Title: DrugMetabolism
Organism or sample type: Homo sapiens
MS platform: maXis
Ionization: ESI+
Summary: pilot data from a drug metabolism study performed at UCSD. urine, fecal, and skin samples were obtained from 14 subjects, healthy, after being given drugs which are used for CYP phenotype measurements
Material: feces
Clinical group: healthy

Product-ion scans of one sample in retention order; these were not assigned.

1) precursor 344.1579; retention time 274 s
MZ 163.073 INT 100
MZ 105.029 INT 12
MZ 164.077 INT 11

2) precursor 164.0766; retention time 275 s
MZ 105.029 INT 100
MZ 164.076 INT 46
MZ 106.032 INT 14
MZ 105.006 INT 2

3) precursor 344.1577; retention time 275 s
MZ 163.073 INT 100
MZ 164.076 INT 11
MZ 105.029 INT 11

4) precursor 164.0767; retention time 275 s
MZ 105.029 INT 100
MZ 164.077 INT 34
MZ 106.033 INT 11

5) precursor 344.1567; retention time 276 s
MZ 163.073 INT 100
MZ 105.030 INT 13
MZ 164.076 INT 10

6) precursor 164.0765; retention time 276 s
MZ 105.029 INT 100
MZ 164.076 INT 40
MZ 106.034 INT 6
MZ 104.999 INT 2

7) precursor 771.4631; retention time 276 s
MZ 771.460 INT 100
MZ 768.978 INT 12
MZ 769.484 INT 10
MZ 365.134 INT 4
MZ 427.105 INT 4
MZ 291.232 INT 4
MZ 768.455 INT 3
MZ 133.084 INT 2
MZ 445.116 INT 2
MZ 451.239 INT 2

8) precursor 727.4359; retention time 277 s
MZ 727.435 INT 100
MZ 724.958 INT 14
MZ 725.459 INT 13
MZ 133.083 INT 4
MZ 177.111 INT 4
MZ 89.055 INT 3
MZ 243.150 INT 3
MZ 265.162 INT 3
MZ 291.232 INT 2
MZ 221.137 INT 2

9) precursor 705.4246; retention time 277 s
MZ 365.136 INT 100
MZ 366.140 INT 19
MZ 705.421 INT 12

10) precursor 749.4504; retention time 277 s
MZ 749.448 INT 100
MZ 746.967 INT 10
MZ 747.471 INT 7
MZ 177.112 INT 3
MZ 133.082 INT 3
MZ 738.463 INT 3
MZ 199.125 INT 3
MZ 232.127 INT 2
MZ 247.203 INT 2
MZ 291.232 INT 2

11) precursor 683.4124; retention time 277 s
MZ 683.409 INT 100
MZ 365.134 INT 7
MZ 366.140 INT 6
MZ 681.430 INT 6
MZ 680.926 INT 6
MZ 177.111 INT 5
MZ 89.054 INT 4
MZ 338.109 INT 4
MZ 133.083 INT 4
MZ 680.397 INT 4

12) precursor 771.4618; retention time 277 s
MZ 771.460 INT 100
MZ 768.990 INT 17
MZ 769.477 INT 13
MZ 166.088 INT 6
MZ 365.136 INT 6
MZ 133.081 INT 5
MZ 127.143 INT 5
MZ 221.137 INT 4
MZ 768.449 INT 4
MZ 247.206 INT 3

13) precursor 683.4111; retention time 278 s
MZ 683.409 INT 100
MZ 680.928 INT 11
MZ 681.430 INT 9
MZ 365.135 INT 6
MZ 133.083 INT 4
MZ 366.141 INT 3
MZ 265.165 INT 3
MZ 89.055 INT 2
MZ 177.110 INT 2
MZ 199.123 INT 2

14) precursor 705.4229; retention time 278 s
MZ 365.136 INT 100
MZ 705.422 INT 70
MZ 366.140 INT 15
MZ 702.942 INT 8
MZ 703.442 INT 7
MZ 291.233 INT 3
MZ 133.083 INT 2
MZ 702.409 INT 2

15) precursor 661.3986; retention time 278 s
MZ 661.395 INT 100
MZ 365.136 INT 9
MZ 659.420 INT 6
MZ 658.915 INT 6
MZ 133.082 INT 6
MZ 177.110 INT 2
MZ 221.137 INT 2
MZ 247.206 INT 2
MZ 658.385 INT 2
MZ 89.055 INT 2

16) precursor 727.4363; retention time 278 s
MZ 727.436 INT 100
MZ 724.960 INT 11
MZ 725.461 INT 8
MZ 724.430 INT 4
MZ 177.113 INT 3
MZ 133.082 INT 3
MZ 89.054 INT 3
MZ 265.165 INT 2
MZ 188.104 INT 2
MZ 694.423 INT 2

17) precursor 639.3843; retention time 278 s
MZ 639.382 INT 100
MZ 637.405 INT 6
MZ 636.906 INT 6
MZ 133.083 INT 4
MZ 177.108 INT 4
MZ 89.056 INT 3
MZ 636.371 INT 3
MZ 247.203 INT 2
MZ 144.073 INT 2
MZ 221.139 INT 2

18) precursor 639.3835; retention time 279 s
MZ 639.382 INT 100
MZ 636.905 INT 11
MZ 637.405 INT 6
MZ 636.379 INT 4
MZ 133.083 INT 3
MZ 177.112 INT 3
MZ 221.137 INT 2
MZ 291.233 INT 2
MZ 89.055 INT 2
MZ 243.153 INT 2

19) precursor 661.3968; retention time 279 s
MZ 661.396 INT 100
MZ 659.412 INT 6
MZ 658.917 INT 5
MZ 133.081 INT 3
MZ 365.136 INT 3
MZ 291.234 INT 3
MZ 177.111 INT 3
MZ 89.053 INT 3
MZ 658.385 INT 2
MZ 221.139 INT 2

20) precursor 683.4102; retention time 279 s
MZ 683.408 INT 100
MZ 680.923 INT 9
MZ 681.433 INT 6
MZ 365.138 INT 5
MZ 366.140 INT 5
MZ 133.080 INT 4
MZ 177.111 INT 3
MZ 265.161 INT 3
MZ 221.137 INT 3
MZ 89.054 INT 2

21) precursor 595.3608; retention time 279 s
MZ 595.356 INT 100
MZ 592.880 INT 4
MZ 177.111 INT 4
MZ 301.156 INT 4
MZ 133.083 INT 4
MZ 584.367 INT 3
MZ 593.391 INT 2
MZ 180.101 INT 2
MZ 593.368 INT 2
MZ 243.153 INT 2

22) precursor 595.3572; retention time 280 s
MZ 595.357 INT 100
MZ 592.876 INT 5
MZ 133.083 INT 4
MZ 593.378 INT 4
MZ 177.110 INT 3
MZ 89.055 INT 3
MZ 155.096 INT 2
MZ 291.231 INT 2
MZ 166.087 INT 2
MZ 592.350 INT 2

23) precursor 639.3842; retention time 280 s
MZ 639.384 INT 100
MZ 133.081 INT 8
MZ 636.903 INT 7
MZ 637.411 INT 6
MZ 177.111 INT 5
MZ 221.139 INT 3
MZ 377.743 INT 3
MZ 636.381 INT 3
MZ 85.097 INT 3
MZ 98.966 INT 2

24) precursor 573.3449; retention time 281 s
MZ 573.343 INT 100
MZ 571.362 INT 7
MZ 359.299 INT 5
MZ 133.084 INT 5
MZ 177.113 INT 3
MZ 89.055 INT 3
MZ 323.272 INT 3
MZ 562.353 INT 3
MZ 570.854 INT 3
MZ 570.329 INT 3

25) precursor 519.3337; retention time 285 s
MZ 517.371 INT 100
MZ 519.330 INT 45
MZ 89.055 INT 3
MZ 516.329 INT 2

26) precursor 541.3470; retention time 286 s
MZ 541.346 INT 100
MZ 539.411 INT 4
MZ 133.084 INT 4
MZ 89.055 INT 4
MZ 539.260 INT 3
MZ 177.110 INT 3
MZ 221.134 INT 3
MZ 538.871 INT 2
MZ 538.342 INT 2
MZ 113.128 INT 2

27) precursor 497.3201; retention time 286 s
MZ 497.319 INT 100
MZ 89.056 INT 7
MZ 133.081 INT 5
MZ 494.307 INT 3
MZ 495.389 INT 3
MZ 177.108 INT 3
MZ 495.348 INT 2
MZ 221.139 INT 2
MZ 243.149 INT 2
MZ 85.096 INT 2

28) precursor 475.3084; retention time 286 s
MZ 473.345 INT 100
MZ 475.307 INT 80
MZ 133.083 INT 4
MZ 165.087 INT 4
MZ 89.054 INT 3
MZ 472.299 INT 3

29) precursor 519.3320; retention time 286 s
MZ 517.371 INT 100
MZ 519.333 INT 68
MZ 516.333 INT 2

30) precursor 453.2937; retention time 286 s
MZ 453.295 INT 100
MZ 133.083 INT 6
MZ 89.055 INT 5
MZ 177.111 INT 4
MZ 221.144 INT 3
MZ 283.172 INT 3
MZ 451.258 INT 2
MZ 351.207 INT 2
MZ 85.098 INT 2
MZ 195.119 INT 2

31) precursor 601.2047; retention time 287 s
MZ 601.205 INT 100
MZ 283.261 INT 23
MZ 265.251 INT 10
MZ 381.094 INT 9
MZ 233.077 INT 6
MZ 284.268 INT 5
MZ 479.170 INT 3
MZ 247.239 INT 3
MZ 185.149 INT 3
MZ 382.101 INT 2

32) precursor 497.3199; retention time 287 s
MZ 497.319 INT 100
MZ 133.080 INT 5
MZ 177.109 INT 4
MZ 494.313 INT 3
MZ 494.817 INT 3
MZ 89.056 INT 3
MZ 146.092 INT 3
MZ 254.143 INT 2
MZ 495.343 INT 2
MZ 486.329 INT 2

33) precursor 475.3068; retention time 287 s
MZ 475.308 INT 100
MZ 473.346 INT 66
MZ 133.083 INT 4
MZ 177.109 INT 4
MZ 472.804 INT 2
MZ 472.298 INT 2

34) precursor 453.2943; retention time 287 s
MZ 453.294 INT 100
MZ 133.083 INT 3
MZ 177.105 INT 3
MZ 450.284 INT 2
MZ 451.276 INT 2
MZ 85.097 INT 2
MZ 89.055 INT 2
MZ 221.136 INT 1
MZ 450.778 INT 1
MZ 102.064 INT 1

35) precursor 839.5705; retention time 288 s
MZ 839.570 INT 100
MZ 835.619 INT 2
MZ 836.615 INT 1
MZ 819.587 INT 1
MZ 403.188 INT 1

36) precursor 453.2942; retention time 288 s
MZ 453.293 INT 100
MZ 177.111 INT 3
MZ 85.097 INT 2
MZ 89.055 INT 2
MZ 133.084 INT 2
MZ 99.113 INT 2
MZ 450.783 INT 2
MZ 166.092 INT 2
MZ 124.078 INT 1
MZ 144.075 INT 1

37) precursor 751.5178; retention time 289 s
MZ 751.518 INT 100
MZ 748.593 INT 1

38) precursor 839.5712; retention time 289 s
MZ 839.571 INT 100
MZ 835.616 INT 1
MZ 836.591 INT 1

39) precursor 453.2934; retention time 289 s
MZ 453.294 INT 100
MZ 450.288 INT 3
MZ 89.054 INT 2
MZ 451.287 INT 2
MZ 133.083 INT 1
MZ 188.104 INT 1
MZ 102.062 INT 1
MZ 450.792 INT 1
MZ 392.277 INT 1
MZ 129.081 INT 1

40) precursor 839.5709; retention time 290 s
MZ 839.570 INT 100
MZ 837.550 INT 1
MZ 836.615 INT 1

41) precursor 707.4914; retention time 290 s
MZ 707.492 INT 100

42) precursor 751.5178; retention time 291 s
MZ 751.517 INT 100
MZ 749.514 INT 1

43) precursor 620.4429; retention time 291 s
MZ 620.443 INT 100
MZ 540.008 INT 7
MZ 475.994 INT 3
MZ 477.988 INT 2
MZ 393.976 INT 2
MZ 558.015 INT 2
MZ 267.939 INT 2

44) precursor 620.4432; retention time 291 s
MZ 620.443 INT 100
MZ 540.007 INT 4
MZ 477.988 INT 2

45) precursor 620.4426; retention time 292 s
MZ 620.443 INT 100
MZ 321.241 INT 28
MZ 540.003 INT 6
MZ 322.244 INT 5
MZ 475.994 INT 2
MZ 477.987 INT 2
MZ 558.015 INT 2

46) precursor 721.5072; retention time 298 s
MZ 721.507 INT 100
MZ 718.491 INT 2
MZ 719.438 INT 2
MZ 337.100 INT 2
MZ 349.284 INT 2
MZ 383.140 INT 2
MZ 617.286 INT 2
MZ 367.140 INT 1
MZ 699.578 INT 1
MZ 325.199 INT 1

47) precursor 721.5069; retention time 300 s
MZ 721.507 INT 100
MZ 385.190 INT 3
MZ 719.495 INT 3
MZ 520.198 INT 2
MZ 663.428 INT 2
MZ 365.132 INT 2
MZ 718.437 INT 2
MZ 529.317 INT 1
MZ 89.054 INT 1
MZ 229.097 INT 1

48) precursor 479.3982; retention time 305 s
MZ 477.345 INT 100
MZ 223.069 INT 42
MZ 299.077 INT 40
MZ 85.094 INT 38
MZ 177.106 INT 38
MZ 373.092 INT 38
MZ 465.379 INT 38
MZ 270.166 INT 37
MZ 283.176 INT 35
MZ 299.048 INT 35

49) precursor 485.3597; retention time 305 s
MZ 485.360 INT 100
MZ 469.329 INT 46
MZ 482.364 INT 16
MZ 483.288 INT 12
MZ 467.321 INT 9
MZ 483.364 INT 6
MZ 211.121 INT 5
MZ 482.252 INT 5
MZ 470.345 INT 5
MZ 227.039 INT 4

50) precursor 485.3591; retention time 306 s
MZ 485.354 INT 100
MZ 469.330 INT 36
MZ 482.314 INT 27
MZ 482.373 INT 27
MZ 483.307 INT 20
MZ 483.339 INT 15
MZ 470.339 INT 11
MZ 173.076 INT 8
MZ 199.163 INT 8
MZ 254.016 INT 7

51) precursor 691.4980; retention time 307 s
MZ 691.492 INT 100
MZ 689.452 INT 14
MZ 359.235 INT 9
MZ 247.204 INT 9
MZ 402.147 INT 8
MZ 639.696 INT 8
MZ 689.924 INT 8
MZ 123.041 INT 7
MZ 689.503 INT 7
MZ 225.044 INT 7

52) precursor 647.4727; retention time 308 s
MZ 647.466 INT 100
MZ 337.106 INT 23
MZ 644.442 INT 19
MZ 645.431 INT 10
MZ 644.014 INT 9
MZ 523.233 INT 5
MZ 228.817 INT 5
MZ 338.104 INT 5
MZ 638.935 INT 4
MZ 279.125 INT 4

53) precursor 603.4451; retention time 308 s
MZ 603.446 INT 100
MZ 520.367 INT 21
MZ 601.428 INT 20
MZ 600.399 INT 19
MZ 325.224 INT 14
MZ 221.151 INT 13
MZ 305.212 INT 12
MZ 521.368 INT 12
MZ 583.464 INT 12
MZ 601.127 INT 12

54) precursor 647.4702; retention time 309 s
MZ 647.471 INT 100
MZ 337.102 INT 24
MZ 645.441 INT 15
MZ 644.449 INT 6
MZ 338.104 INT 6
MZ 177.106 INT 4
MZ 325.206 INT 4
MZ 195.097 INT 4
MZ 295.185 INT 4
MZ 573.473 INT 4

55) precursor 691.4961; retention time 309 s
MZ 691.494 INT 100
MZ 689.490 INT 10
MZ 133.084 INT 8
MZ 595.379 INT 6
MZ 688.476 INT 6
MZ 564.240 INT 6
MZ 631.388 INT 6
MZ 510.244 INT 6
MZ 581.995 INT 5
MZ 456.293 INT 4

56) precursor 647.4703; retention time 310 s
MZ 647.469 INT 100
MZ 337.104 INT 27
MZ 247.154 INT 6
MZ 329.214 INT 5
MZ 377.343 INT 5
MZ 535.350 INT 5
MZ 644.051 INT 5
MZ 323.254 INT 4
MZ 487.271 INT 4
MZ 276.144 INT 4

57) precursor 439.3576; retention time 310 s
MZ 191.176 INT 100
MZ 439.361 INT 85
MZ 203.180 INT 57
MZ 205.194 INT 47
MZ 189.161 INT 31
MZ 192.181 INT 25
MZ 247.169 INT 19
MZ 207.196 INT 17
MZ 161.126 INT 16
MZ 249.164 INT 15

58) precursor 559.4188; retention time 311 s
MZ 559.418 INT 100
MZ 557.353 INT 8
MZ 557.449 INT 6
MZ 556.406 INT 5
MZ 165.148 INT 3
MZ 540.425 INT 3
MZ 237.141 INT 3
MZ 263.245 INT 3
MZ 556.301 INT 3
MZ 276.110 INT 3

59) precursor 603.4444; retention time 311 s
MZ 603.442 INT 100
MZ 600.416 INT 11
MZ 601.430 INT 11
MZ 583.409 INT 6
MZ 166.098 INT 5
MZ 377.862 INT 5
MZ 299.250 INT 4
MZ 173.120 INT 4
MZ 170.090 INT 3
MZ 200.113 INT 3

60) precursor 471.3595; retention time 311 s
MZ 471.365 INT 100
MZ 453.333 INT 11
MZ 469.333 INT 6
MZ 451.375 INT 5
MZ 243.238 INT 4
MZ 284.258 INT 4
MZ 455.358 INT 4
MZ 397.254 INT 4
MZ 405.276 INT 4
MZ 189.138 INT 4

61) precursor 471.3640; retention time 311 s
MZ 471.367 INT 100
MZ 453.340 INT 12
MZ 469.319 INT 7
MZ 109.099 INT 4
MZ 454.335 INT 4
MZ 469.366 INT 4
MZ 126.062 INT 3
MZ 187.168 INT 3
MZ 261.191 INT 3
MZ 293.173 INT 3

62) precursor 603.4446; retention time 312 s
MZ 603.446 INT 100
MZ 601.438 INT 11
MZ 471.378 INT 8
MZ 584.430 INT 7
MZ 373.232 INT 7
MZ 221.152 INT 7
MZ 313.222 INT 5
MZ 257.197 INT 5
MZ 363.147 INT 5
MZ 406.143 INT 5

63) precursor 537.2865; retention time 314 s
MZ 537.286 INT 100
MZ 509.291 INT 11
MZ 535.388 INT 5
MZ 510.295 INT 3
MZ 534.378 INT 2
MZ 508.242 INT 2
MZ 356.279 INT 2
MZ 437.261 INT 2
MZ 389.298 INT 2
MZ 321.243 INT 2

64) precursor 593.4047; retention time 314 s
MZ 411.362 INT 100
MZ 593.402 INT 58
MZ 412.372 INT 20
MZ 591.314 INT 12
MZ 591.380 INT 12
MZ 393.347 INT 10
MZ 590.444 INT 10
MZ 277.216 INT 8
MZ 296.237 INT 8
MZ 413.373 INT 7

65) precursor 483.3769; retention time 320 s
MZ 483.377 INT 100
MZ 481.365 INT 28
MZ 481.289 INT 12
MZ 310.922 INT 6
MZ 278.183 INT 4
MZ 453.524 INT 4
MZ 156.097 INT 4
MZ 480.370 INT 4
MZ 367.282 INT 3
MZ 465.341 INT 3

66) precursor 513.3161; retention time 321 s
MZ 513.322 INT 100
MZ 142.024 INT 35
MZ 511.338 INT 19
MZ 493.314 INT 17
MZ 369.338 INT 16
MZ 245.020 INT 9
MZ 316.300 INT 9
MZ 370.346 INT 9
MZ 511.284 INT 9
MZ 277.279 INT 8

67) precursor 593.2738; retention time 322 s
MZ 593.279 INT 100
MZ 591.454 INT 7
MZ 535.267 INT 6
MZ 505.234 INT 5
MZ 591.303 INT 4
MZ 534.259 INT 4
MZ 455.369 INT 4
MZ 459.229 INT 4
MZ 286.098 INT 4
MZ 534.562 INT 4

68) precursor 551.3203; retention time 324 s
MZ 551.320 INT 100
MZ 549.381 INT 11
MZ 549.316 INT 10
MZ 549.247 INT 6
MZ 549.460 INT 5
MZ 260.131 INT 4
MZ 305.225 INT 4
MZ 381.188 INT 4
MZ 525.338 INT 4
MZ 312.124 INT 4

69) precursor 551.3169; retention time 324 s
MZ 551.321 INT 100
MZ 549.292 INT 13
MZ 549.375 INT 13
MZ 533.453 INT 9
MZ 549.250 INT 8
MZ 549.337 INT 8
MZ 461.267 INT 7
MZ 477.250 INT 7
MZ 493.993 INT 6
MZ 549.615 INT 6

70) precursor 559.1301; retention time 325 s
MZ 559.131 INT 100
MZ 223.067 INT 11
MZ 373.097 INT 7
MZ 227.041 INT 5
MZ 556.440 INT 5
MZ 441.336 INT 5
MZ 355.068 INT 4
MZ 458.352 INT 4
MZ 372.096 INT 4
MZ 123.070 INT 3

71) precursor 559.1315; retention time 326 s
MZ 559.131 INT 100
MZ 357.060 INT 6
MZ 356.059 INT 5
MZ 301.060 INT 5
MZ 337.235 INT 5
MZ 371.104 INT 4
MZ 557.372 INT 4
MZ 557.467 INT 4
MZ 281.166 INT 4
MZ 510.314 INT 4

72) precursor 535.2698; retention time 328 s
MZ 535.272 INT 100
MZ 533.385 INT 8
MZ 447.220 INT 5
MZ 497.279 INT 4
MZ 448.260 INT 3
MZ 363.175 INT 2
MZ 507.281 INT 2
MZ 419.243 INT 2
MZ 177.173 INT 2
MZ 277.220 INT 2

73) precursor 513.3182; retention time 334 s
MZ 513.318 INT 100
MZ 142.020 INT 8
MZ 231.144 INT 7
MZ 209.991 INT 6
MZ 511.430 INT 6
MZ 151.060 INT 6
MZ 496.266 INT 6
MZ 369.361 INT 6
MZ 511.397 INT 6
MZ 511.288 INT 5

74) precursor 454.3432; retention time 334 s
MZ 454.340 INT 100
MZ 305.284 INT 15
MZ 336.073 INT 6
MZ 388.214 INT 6
MZ 143.103 INT 5
MZ 436.340 INT 5
MZ 435.342 INT 5
MZ 420.297 INT 5
MZ 451.321 INT 5
MZ 191.167 INT 5

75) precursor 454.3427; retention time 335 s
MZ 454.338 INT 100
MZ 185.051 INT 12
MZ 243.150 INT 12
MZ 178.161 INT 10
MZ 452.358 INT 9
MZ 173.059 INT 8
MZ 216.093 INT 8
MZ 441.395 INT 8
MZ 451.373 INT 8
MZ 133.080 INT 7

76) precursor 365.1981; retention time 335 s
MZ 365.198 INT 100
MZ 189.010 INT 50
MZ 243.099 INT 38
MZ 363.205 INT 33
MZ 149.026 INT 26
MZ 219.033 INT 23
MZ 125.093 INT 21
MZ 247.129 INT 21
MZ 185.011 INT 20
MZ 195.050 INT 20

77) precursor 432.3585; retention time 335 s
MZ 414.351 INT 100
MZ 151.072 INT 37
MZ 413.337 INT 11
MZ 415.350 INT 9
MZ 97.097 INT 7
MZ 178.994 INT 4
MZ 191.122 INT 4
MZ 416.358 INT 4
MZ 171.008 INT 4
MZ 223.199 INT 4

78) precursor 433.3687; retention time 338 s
MZ 151.072 INT 100
MZ 415.372 INT 22
MZ 191.108 INT 21
MZ 414.355 INT 21
MZ 433.371 INT 16
MZ 177.089 INT 14
MZ 205.118 INT 12
MZ 192.102 INT 11
MZ 431.346 INT 10
MZ 80.944 INT 9

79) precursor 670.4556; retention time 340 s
MZ 670.454 INT 100
MZ 667.784 INT 29
MZ 668.790 INT 23
MZ 667.522 INT 17
MZ 668.126 INT 17
MZ 318.201 INT 14
MZ 357.268 INT 14
MZ 255.044 INT 13
MZ 667.459 INT 13
MZ 602.844 INT 11

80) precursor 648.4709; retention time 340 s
MZ 337.100 INT 100
MZ 117.087 INT 18
MZ 262.221 INT 15
MZ 175.127 INT 13
MZ 204.157 INT 12
MZ 371.793 INT 12
MZ 222.151 INT 12
MZ 233.170 INT 11
MZ 291.192 INT 11
MZ 645.470 INT 11

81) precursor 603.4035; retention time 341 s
MZ 603.399 INT 100
MZ 397.276 INT 27
MZ 192.147 INT 11
MZ 229.117 INT 11
MZ 601.432 INT 10
MZ 585.424 INT 10
MZ 221.147 INT 9
MZ 600.415 INT 9
MZ 173.048 INT 8
MZ 119.084 INT 7

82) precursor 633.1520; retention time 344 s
MZ 633.151 INT 100
MZ 371.103 INT 10
MZ 357.074 INT 7
MZ 223.066 INT 7
MZ 373.100 INT 6
MZ 358.074 INT 6
MZ 355.074 INT 5
MZ 301.056 INT 3
MZ 447.111 INT 3
MZ 372.104 INT 3

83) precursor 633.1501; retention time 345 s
MZ 633.149 INT 100
MZ 372.104 INT 9
MZ 357.069 INT 9
MZ 373.102 INT 8
MZ 631.454 INT 8
MZ 285.011 INT 8
MZ 225.051 INT 6
MZ 356.073 INT 5
MZ 287.012 INT 4
MZ 300.064 INT 4

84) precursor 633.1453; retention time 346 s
MZ 633.149 INT 100
MZ 631.480 INT 24
MZ 357.048 INT 16
MZ 447.125 INT 13
MZ 630.450 INT 12
MZ 467.350 INT 11
MZ 224.062 INT 11
MZ 631.311 INT 11
MZ 341.231 INT 10
MZ 623.530 INT 10

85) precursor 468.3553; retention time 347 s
MZ 468.357 INT 100
MZ 465.371 INT 25
MZ 466.372 INT 23
MZ 305.286 INT 6
MZ 430.171 INT 6
MZ 429.204 INT 5
MZ 422.395 INT 5
MZ 308.991 INT 5
MZ 424.325 INT 4
MZ 345.171 INT 4

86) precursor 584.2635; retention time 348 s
MZ 299.138 INT 100
MZ 584.261 INT 35
MZ 286.130 INT 19
MZ 300.143 INT 14
MZ 301.147 INT 4
MZ 582.242 INT 3
MZ 558.024 INT 2
MZ 287.140 INT 2

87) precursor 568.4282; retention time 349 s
MZ 568.428 INT 100
MZ 338.259 INT 21
MZ 476.368 INT 19
MZ 173.131 INT 10
MZ 477.368 INT 10
MZ 159.114 INT 9
MZ 145.099 INT 8
MZ 430.323 INT 8
MZ 133.096 INT 7
MZ 211.148 INT 7

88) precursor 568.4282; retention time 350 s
MZ 568.427 INT 100
MZ 476.365 INT 37
MZ 338.260 INT 15
MZ 119.082 INT 13
MZ 175.145 INT 9
MZ 197.129 INT 9
MZ 133.097 INT 8
MZ 145.102 INT 7
MZ 171.115 INT 7
MZ 430.328 INT 7

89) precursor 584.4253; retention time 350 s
MZ 299.137 INT 100
MZ 286.130 INT 25
MZ 584.420 INT 22
MZ 300.144 INT 16
MZ 558.016 INT 15
MZ 352.235 INT 13
MZ 504.364 INT 12
MZ 221.154 INT 9
MZ 119.081 INT 8
MZ 581.443 INT 8

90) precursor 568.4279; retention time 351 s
MZ 568.427 INT 100
MZ 476.363 INT 25
MZ 338.263 INT 16
MZ 477.376 INT 16
MZ 175.147 INT 14
MZ 173.128 INT 11
MZ 145.098 INT 10
MZ 109.097 INT 9
MZ 133.098 INT 9
MZ 147.114 INT 8

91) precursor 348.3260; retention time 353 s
MZ 348.326 INT 100
MZ 95.080 INT 10
MZ 264.023 INT 8
MZ 261.247 INT 8
MZ 306.204 INT 8
MZ 269.105 INT 7
MZ 329.322 INT 7
MZ 151.105 INT 6
MZ 121.024 INT 6
MZ 259.251 INT 6

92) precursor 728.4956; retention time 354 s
MZ 337.104 INT 100
MZ 728.501 INT 65
MZ 338.108 INT 35
MZ 233.175 INT 22
MZ 244.169 INT 14
MZ 414.298 INT 14
MZ 724.970 INT 14
MZ 99.079 INT 12
MZ 320.737 INT 11
MZ 291.217 INT 10

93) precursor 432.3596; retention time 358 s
MZ 191.106 INT 100
MZ 432.363 INT 81
MZ 415.357 INT 25
MZ 192.105 INT 20
MZ 151.074 INT 12
MZ 152.078 INT 12
MZ 267.091 INT 12
MZ 164.081 INT 12
MZ 193.129 INT 12
MZ 189.089 INT 11

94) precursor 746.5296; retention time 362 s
MZ 744.857 INT 100
MZ 175.130 INT 53
MZ 273.186 INT 53
MZ 389.243 INT 47
MZ 233.176 INT 47
MZ 244.173 INT 39
MZ 99.075 INT 35
MZ 117.085 INT 30
MZ 331.221 INT 29
MZ 743.546 INT 28

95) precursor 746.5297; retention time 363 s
MZ 744.844 INT 100
MZ 117.089 INT 82
MZ 273.187 INT 66
MZ 215.144 INT 64
MZ 115.071 INT 59
MZ 563.373 INT 58
MZ 233.172 INT 44
MZ 291.218 INT 42
MZ 389.246 INT 41
MZ 302.205 INT 36

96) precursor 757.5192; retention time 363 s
MZ 757.516 INT 100
MZ 117.088 INT 18
MZ 480.687 INT 12
MZ 101.091 INT 10
MZ 755.547 INT 9
MZ 755.046 INT 9
MZ 115.071 INT 8
MZ 389.240 INT 8
MZ 215.145 INT 7
MZ 291.216 INT 7

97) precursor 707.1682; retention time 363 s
MZ 707.167 INT 100
MZ 372.102 INT 16
MZ 447.122 INT 15
MZ 373.109 INT 15
MZ 355.070 INT 14
MZ 365.135 INT 12
MZ 301.059 INT 11
MZ 430.088 INT 9
MZ 297.079 INT 7
MZ 359.031 INT 7

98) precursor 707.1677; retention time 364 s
MZ 707.169 INT 100
MZ 373.101 INT 16
MZ 371.094 INT 11
MZ 446.122 INT 8
MZ 224.064 INT 8
MZ 447.116 INT 7
MZ 355.070 INT 6
MZ 357.069 INT 6
MZ 430.101 INT 5
MZ 358.063 INT 5

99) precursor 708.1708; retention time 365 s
MZ 708.169 INT 100
MZ 372.110 INT 22
MZ 358.081 INT 18
MZ 373.101 INT 14
MZ 431.090 INT 13
MZ 705.538 INT 12
MZ 355.067 INT 11
MZ 190.898 INT 11
MZ 366.139 INT 11
MZ 283.039 INT 9

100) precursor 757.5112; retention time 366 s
MZ 757.516 INT 100
MZ 337.103 INT 23
MZ 175.132 INT 11
MZ 755.569 INT 10
MZ 233.181 INT 9
MZ 99.078 INT 9
MZ 755.405 INT 7
MZ 390.264 INT 7
MZ 581.439 INT 7
MZ 186.118 INT 6
